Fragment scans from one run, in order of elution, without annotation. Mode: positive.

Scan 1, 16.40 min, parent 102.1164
[
74.0977/4779
72.0805/1775
60.0837/8874
60.0486/10000
58.0736/1224
58.0693/2273
]

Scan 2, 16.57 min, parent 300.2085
[
300.2078/3755
283.2139/816
283.1877/1674
283.1830/5835
283.1734/10000
283.1663/5835
283.1616/2490
242.0381/816
177.1080/1266
133.0942/1266
133.0861/816
89.0602/816
]

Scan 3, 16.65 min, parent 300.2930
[
300.2935/2113
286.2273/515
283.1830/6855
283.1758/10000
283.1711/5259
283.1663/4741
283.1616/1598
242.0447/1598
240.0879/1031
177.1097/1031
]

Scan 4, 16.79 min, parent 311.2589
[
311.2576/10000
183.1375/1409
135.0456/1971
]

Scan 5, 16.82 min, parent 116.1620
[
74.0990/10000
72.0842/402
]

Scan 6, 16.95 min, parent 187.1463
[
187.1497/2227
169.9647/10000
169.9592/5000
145.0988/2227
145.0937/2771
127.9610/1685
127.9578/2227
127.9530/1685
104.9913/2771
104.9870/1685
]

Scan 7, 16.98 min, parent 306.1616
[
306.1637/10000
220.9065/851
59.0695/425
]

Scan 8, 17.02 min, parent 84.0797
[
84.0834/9517
84.0796/10000
84.0524/1123
]

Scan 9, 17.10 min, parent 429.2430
[
429.2472/6538
429.2413/10000
59.0608/1730
]

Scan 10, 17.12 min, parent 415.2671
[
415.3174/1598
415.3030/2629
415.2828/8970
415.2771/5259
415.2713/10000
415.2569/2113
415.2483/1598
415.2195/2113
415.2108/2629
415.1562/1031
415.1360/1598
415.0986/1031
415.0381/1031
]

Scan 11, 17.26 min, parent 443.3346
[
443.3385/7317
443.3326/10000
59.0641/2062
]

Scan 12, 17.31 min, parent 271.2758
[
229.1189/10000
159.1406/10000
57.0746/5000
]

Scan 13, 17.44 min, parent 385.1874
[
59.0663/10000
]

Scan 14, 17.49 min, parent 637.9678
[
638.4404/2267
638.3405/1333
638.3334/1866
638.3191/2666
638.3048/2267
638.2905/1866
638.2334/1333
638.1727/1333
637.9979/2666
637.9907/3201
637.9764/4934
637.9693/10000
637.9622/4934
637.9515/4534
637.9407/1866
637.8765/1333
637.8551/933
]

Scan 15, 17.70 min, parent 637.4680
[
637.9532/3369
637.6106/2174
637.5571/3369
637.5392/5000
637.5322/3914
637.5250/6089
637.5143/9458
637.5071/2827
637.4858/5000
637.4715/5000
637.4644/10000
637.3359/2827
637.3181/4456
637.3110/5000
637.2967/6631
637.2896/5000
637.2717/2174
]

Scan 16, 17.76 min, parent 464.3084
[
464.3100/6089
464.3039/7173
447.1306/5542
447.1157/8911
447.1097/10000
447.1008/4456
431.0756/2827
429.0890/2174
343.0101/2827
]

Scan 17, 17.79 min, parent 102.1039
[
74.0977/3785
60.0837/8108
60.0476/10000
58.0672/1938
]

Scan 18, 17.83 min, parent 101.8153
[
74.1026/2348
74.0977/4868
72.0842/1216
60.0837/10000
60.0476/7786
58.0672/1510
]

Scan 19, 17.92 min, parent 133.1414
[
133.1447/7773
133.1398/10000
131.0822/544
116.0875/544
115.1365/1685
115.0743/544
88.0310/544
88.0191/544
87.1095/544
87.0976/1087
87.0594/544
86.0971/1087
73.0834/544
72.0843/544
58.0813/544
58.0738/544
]

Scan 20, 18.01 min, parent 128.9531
[
128.9555/6045
128.9523/10000
112.0764/585
87.0619/1142
87.0567/864
87.0527/864
84.9667/864
84.0808/557
69.0707/557
57.0692/279
]

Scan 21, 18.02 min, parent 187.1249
[
187.1265/10000
145.0972/1139
145.0904/555
128.0890/555
104.9929/555
58.0694/278
]

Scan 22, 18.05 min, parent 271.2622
[
271.2637/10000
271.2591/7510
253.2118/816
62.9807/408
57.0756/408
]

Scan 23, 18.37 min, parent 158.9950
[
158.9928/2588
98.9836/2639
98.9808/4722
98.9766/10000
98.9724/5786
58.0759/1066
]

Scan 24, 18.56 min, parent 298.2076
[
281.2316/3278
281.1440/1639
275.3299/1639
266.2650/3278
266.2603/6718
266.2511/10000
266.2465/3278
263.1341/1639
257.1862/1639
256.9575/3278
248.2406/5082
228.1979/3278
157.1222/3278
109.1033/3278
]

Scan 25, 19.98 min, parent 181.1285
[
181.1299/889
163.1095/889
140.0230/889
139.9996/10000
98.9807/2267
98.9765/5913
98.9737/4089
]

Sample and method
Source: Homo sapiens
Preparation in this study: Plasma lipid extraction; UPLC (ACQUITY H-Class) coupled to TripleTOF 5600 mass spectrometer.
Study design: Plasma lipidomics of women with cervical intraepithelial neoplasia grades 1 and 2/3, cervical cancer, and healthy controls. The study asks how plasma lipids change along progression from normal to precancer to cancer.
Sample: clinical group: cervical cancer; material: plasma
Project: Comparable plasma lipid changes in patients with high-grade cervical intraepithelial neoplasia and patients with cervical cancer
